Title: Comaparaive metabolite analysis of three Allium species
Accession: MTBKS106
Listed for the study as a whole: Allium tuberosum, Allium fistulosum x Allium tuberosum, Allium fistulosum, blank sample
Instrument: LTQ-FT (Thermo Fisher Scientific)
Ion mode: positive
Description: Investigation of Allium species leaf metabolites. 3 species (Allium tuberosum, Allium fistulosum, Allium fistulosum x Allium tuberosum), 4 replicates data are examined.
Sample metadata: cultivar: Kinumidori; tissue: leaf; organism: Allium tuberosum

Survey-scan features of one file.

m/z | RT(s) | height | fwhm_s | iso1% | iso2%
781.945 | 1018 | 8.5e4 | 9 | - | -
651.788 | 1018 | 7.3e4 | 9 | 112 | -
781.744 | 1018 | 6.6e4 | 9 | - | -
782.145 | 1018 | 5.5e4 | 9 | - | -
651.454 | 1018 | 3.4e4 | 7 | - | -
781.543 | 1018 | 2.9e4 | 9 | - | -
651.622 | 1019 | 8.7e4 | 9 | 110 | -
480.132 | 1019 | 2.8e4 | 19 | - | -
724.375 | 1019 | 2.8e4 | 17 | - | -
603.136 | 1019 | 1.8e4 | 16 | - | -
307.139 | 1019 | 1.8e4 | 8 | - | -
811.376 | 1021 | 1.5e4 | 102 | - | -
302.123 | 1027 | 3.0e4 | 13 | - | -
205.097 | 1029 | 7.3e4 | 5 | - | -
445.206 | 1030 | 2.0e4 | 8 | - | -
224.012 | 1032 | 5.4e4 | 50 | - | -
378.039 | 1032 | 2.5e4 | 35 | - | -
142.097 | 1034 | 4.6e4 | 40 | - | -
266.232 | 1034 | 3.4e4 | 42 | - | -
818.413 | 1034 | 1.9e4 | 39 | - | -
671.293 | 1035 | 5.6e4 | 6 | - | -
811.919 | 1035 | 5.5e4 | 298 | - | -
249.206 | 1035 | 3.0e4 | 8 | - | -
810.449 | 1035 | 1.7e4 | 72 | - | -
387.104 | 1037 | 4.5e4 | 8 | - | -
236.184 | 1037 | 2.6e4 | 6 | - | -
515.115 | 1038 | 4.5e4 | 6 | - | -
591.182 | 1038 | 4.3e4 | 8 | - | -
539.260 | 1038 | 2.4e4 | 6 | - | -
812.419 | 1038 | 1.8e4 | 75 | - | -
291.101 | 1040 | 1.0e5 | 6 | - | -
573.265 | 1040 | 7.2e4 | 10 | - | -
771.785 | 1040 | 6.2e4 | 6 | 141 | -
553.275 | 1040 | 2.6e4 | 8 | - | -
607.265 | 1040 | 1.5e4 | 11 | - | -
772.035 | 1041 | 9.2e4 | 10 | 59 | -
329.123 | 1041 | 2.1e4 | 7 | - | -
253.078 | 1045 | 1.9e4 | 7 | - | -
810.951 | 1045 | 1.6e4 | 8 | - | -
386.202 | 1046 | 4.0e4 | 8 | - | -
658.459 | 1046 | 3.8e4 | 7 | - | -
610.294 | 1046 | 2.7e4 | 141 | - | -
369.176 | 1046 | 2.5e4 | 8 | - | -
658.626 | 1046 | 2.1e4 | 10 | - | -
1101.665 | 1046 | 1.9e4 | 10 | - | -
249.206 | 1048 | 3.5e4 | 12 | - | -
207.570 | 1048 | 2.7e4 | 15 | - | -
1135.320 | 1050 | 3.3e4 | 10 | - | -
195.088 | 1050 | 2.3e4 | 28 | - | -
387.092 | 1050 | 2.3e4 | 14 | - | -
348.165 | 1052 | 2.9e4 | 10 | - | -
198.185 | 1052 | 2.1e4 | 33 | - | -
376.032 | 1053 | 1.8e4 | 131 | - | -
444.093 | 1057 | 1.1e5 | 19 | 15 | 17
469.354 | 1057 | 3.9e4 | 50 | - | -
294.264 | 1058 | 2.9e4 | 11 | - | -
307.139 | 1058 | 2.7e4 | 12 | - | -
603.648 | 1058 | 1.6e4 | 7 | - | -
648.789 | 1060 | 1.0e5 | 7 | 161 | -
779.346 | 1060 | 5.8e4 | 7 | - | -
366.212 | 1060 | 3.5e4 | 12 | - | -
477.160 | 1060 | 2.8e4 | 9 | - | -
195.088 | 1060 | 2.4e4 | 56 | - | -
324.165 | 1060 | 2.1e4 | 9 | - | -
444.085 | 1060 | 1.5e4 | 10 | - | -
266.233 | 1062 | 3.6e4 | 29 | - | -
483.197 | 1062 | 3.2e4 | 9 | - | -
421.079 | 1064 | 2.2e4 | 9 | - | -
463.131 | 1065 | 2.0e4 | 21 | - | -
384.186 | 1065 | 1.8e4 | 9 | - | -
540.947 | 1067 | 3.6e4 | 28 | - | -
306.999 | 1067 | 2.8e4 | 33 | - | -
1146.755 | 1067 | 2.1e4 | 36 | - | -
227.983 | 1067 | 1.8e4 | 17 | - | -
764.130 | 1069 | 8.4e4 | 9 | - | -
765.132 | 1069 | 7.0e4 | 9 | - | -
224.012 | 1069 | 5.0e4 | 27 | - | -
142.098 | 1069 | 3.5e4 | 11 | - | -
609.291 | 1071 | 7.7e4 | 47 | - | -
1145.448 | 1071 | 2.2e4 | 26 | - | -
365.138 | 1072 | 8.2e4 | 13 | - | -
440.149 | 1072 | 4.4e4 | 11 | - | -
586.083 | 1072 | 3.4e4 | 13 | - | -
224.186 | 1072 | 1.9e4 | 31 | - | -
765.376 | 1074 | 1.0e5 | 7 | - | -
260.085 | 1074 | 9.6e4 | 9 | - | -
810.902 | 1074 | 5.8e4 | 16 | - | -
483.116 | 1074 | 5.1e4 | 7 | - | -
720.308 | 1074 | 4.3e4 | 9 | - | -
482.108 | 1074 | 3.3e4 | 7 | - | -
1001.508 | 1074 | 3.2e4 | 7 | 143 | -
528.171 | 1074 | 2.8e4 | 14 | - | -
1495.669 | 1074 | 1.9e4 | 27 | - | -
628.195 | 1074 | 1.8e4 | 57 | - | -
142.098 | 1076 | 5.1e4 | 26 | - | -
1118.724 | 1078 | 4.9e4 | 89 | 62 | 30
644.237 | 1078 | 3.9e4 | 14 | - | -
376.042 | 1078 | 3.1e4 | 48 | - | -
810.879 | 1078 | 2.1e4 | 75 | - | -
810.934 | 1080 | 3.0e4 | 210 | - | -
